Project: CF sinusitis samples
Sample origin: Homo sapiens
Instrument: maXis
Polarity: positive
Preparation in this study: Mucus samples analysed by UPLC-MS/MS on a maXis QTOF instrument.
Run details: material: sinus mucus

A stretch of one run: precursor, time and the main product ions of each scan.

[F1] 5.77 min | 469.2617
104.106 Th / 52
124.083 Th / 43
133.089 Th / 100
143.920 Th / 35
144.080 Th / 62
146.091 Th / 49
210.117 Th / 37
227.098 Th / 46
292.907 Th / 40
324.897 Th / 37
349.952 Th / 54
370.391 Th / 36
372.666 Th / 56
374.909 Th / 40
375.214 Th / 44
393.212 Th / 45
399.217 Th / 36
402.848 Th / 43
413.276 Th / 35
430.840 Th / 38
467.258 Th / 35
469.259 Th / 37

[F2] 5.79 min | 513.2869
89.063 Th / 21
133.088 Th / 91
144.079 Th / 28
166.091 Th / 38
204.077 Th / 22
350.809 Th / 25
357.878 Th / 20
358.881 Th / 19
384.995 Th / 20
391.206 Th / 19
402.843 Th / 22
407.403 Th / 21
426.361 Th / 20
431.828 Th / 20
437.205 Th / 26
440.306 Th / 20
458.267 Th / 21
474.578 Th / 20
474.912 Th / 23
511.276 Th / 25
511.611 Th / 21
513.285 Th / 100

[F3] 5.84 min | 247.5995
98.977 Th / 32
107.085 Th / 79
108.086 Th / 24
110.976 Th / 35
124.034 Th / 17
132.035 Th / 16
133.041 Th / 21
134.037 Th / 18
135.082 Th / 100
136.084 Th / 29
138.987 Th / 16
156.045 Th / 31
162.980 Th / 18
181.069 Th / 16
181.974 Th / 17
182.942 Th / 18
191.935 Th / 19
198.952 Th / 16
200.952 Th / 20
213.925 Th / 18
222.920 Th / 17
227.059 Th / 19

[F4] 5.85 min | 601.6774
102.073 Th / 41
131.067 Th / 31
133.085 Th / 100
134.090 Th / 31
146.092 Th / 34
166.092 Th / 31
177.114 Th / 39
188.107 Th / 30
192.101 Th / 30
208.905 Th / 30
210.116 Th / 30
276.154 Th / 34
394.207 Th / 34
437.204 Th / 31
449.263 Th / 34
464.886 Th / 41
479.254 Th / 29
493.262 Th / 37
496.357 Th / 32
538.314 Th / 33
561.286 Th / 38
572.664 Th / 42

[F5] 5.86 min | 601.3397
133.089 Th / 100
144.080 Th / 77
155.099 Th / 49
166.089 Th / 58
175.098 Th / 53
177.114 Th / 75
188.100 Th / 49
199.127 Th / 51
206.781 Th / 50
210.121 Th / 59
213.803 Th / 69
232.129 Th / 46
254.147 Th / 47
265.155 Th / 49
412.003 Th / 46
446.967 Th / 43
495.802 Th / 40
513.831 Th / 54
517.301 Th / 44
522.816 Th / 41
557.647 Th / 59
563.292 Th / 59

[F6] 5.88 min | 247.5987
87.018 Th / 15
107.088 Th / 33
108.088 Th / 14
114.030 Th / 14
124.992 Th / 29
132.042 Th / 15
135.082 Th / 100
136.991 Th / 15
140.990 Th / 23
142.047 Th / 17
143.033 Th / 14
155.000 Th / 14
157.044 Th / 17
164.929 Th / 16
172.070 Th / 18
173.936 Th / 19
186.923 Th / 16
204.032 Th / 17
224.945 Th / 17
229.908 Th / 15
233.100 Th / 14
236.944 Th / 16

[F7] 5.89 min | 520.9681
133.086 Th / 83
144.081 Th / 100
177.112 Th / 75
188.109 Th / 69
192.101 Th / 45
210.114 Th / 76
221.122 Th / 46
232.132 Th / 39
249.118 Th / 44
254.153 Th / 57
430.923 Th / 44
437.202 Th / 53
438.850 Th / 40
453.173 Th / 43
463.000 Th / 45
468.924 Th / 40
473.139 Th / 40
476.926 Th / 40
496.388 Th / 42
496.596 Th / 46
504.267 Th / 44
506.141 Th / 44

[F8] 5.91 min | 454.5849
102.065 Th / 64
134.092 Th / 100
144.082 Th / 70
180.031 Th / 78
218.111 Th / 59
221.116 Th / 70
223.966 Th / 58
232.089 Th / 72
255.131 Th / 65
320.895 Th / 61
323.900 Th / 78
336.667 Th / 67
345.895 Th / 58
370.893 Th / 58
372.025 Th / 60
382.169 Th / 58
403.391 Th / 90
416.886 Th / 65
431.179 Th / 60
443.213 Th / 77
452.893 Th / 72
452.921 Th / 71

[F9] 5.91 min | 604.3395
102.070 Th / 53
124.079 Th / 35
133.085 Th / 41
144.079 Th / 36
166.090 Th / 35
177.112 Th / 36
187.095 Th / 39
250.105 Th / 38
250.804 Th / 45
307.155 Th / 36
353.240 Th / 37
354.232 Th / 38
410.957 Th / 40
428.884 Th / 37
444.974 Th / 40
467.025 Th / 44
498.265 Th / 38
511.524 Th / 38
513.822 Th / 39
591.979 Th / 36
601.352 Th / 49
604.337 Th / 100

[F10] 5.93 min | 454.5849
89.059 Th / 50
133.087 Th / 92
146.098 Th / 50
164.110 Th / 62
166.094 Th / 100
188.116 Th / 60
196.976 Th / 48
221.140 Th / 56
262.888 Th / 46
270.019 Th / 51
292.902 Th / 49
333.861 Th / 52
352.874 Th / 75
358.364 Th / 54
363.025 Th / 56
363.958 Th / 47
367.673 Th / 66
379.362 Th / 52
388.888 Th / 87
406.879 Th / 46
452.224 Th / 51
452.916 Th / 48

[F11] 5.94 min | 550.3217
104.106 Th / 37
133.086 Th / 91
137.062 Th / 46
144.078 Th / 100
175.085 Th / 48
175.109 Th / 41
177.110 Th / 55
181.092 Th / 40
188.101 Th / 55
232.132 Th / 54
371.906 Th / 40
429.358 Th / 39
436.834 Th / 36
437.194 Th / 46
442.493 Th / 44
451.497 Th / 66
455.319 Th / 46
456.832 Th / 55
483.936 Th / 38
484.308 Th / 45
528.963 Th / 41
533.279 Th / 41

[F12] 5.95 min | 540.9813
124.084 Th / 39
133.088 Th / 51
166.093 Th / 67
168.104 Th / 37
177.113 Th / 35
255.153 Th / 35
265.081 Th / 38
418.321 Th / 40
424.485 Th / 71
433.492 Th / 35
436.165 Th / 38
440.828 Th / 37
442.490 Th / 96
450.829 Th / 65
451.499 Th / 58
451.996 Th / 38
480.499 Th / 77
498.496 Th / 67
499.006 Th / 85
507.504 Th / 100
517.016 Th / 38
538.296 Th / 68
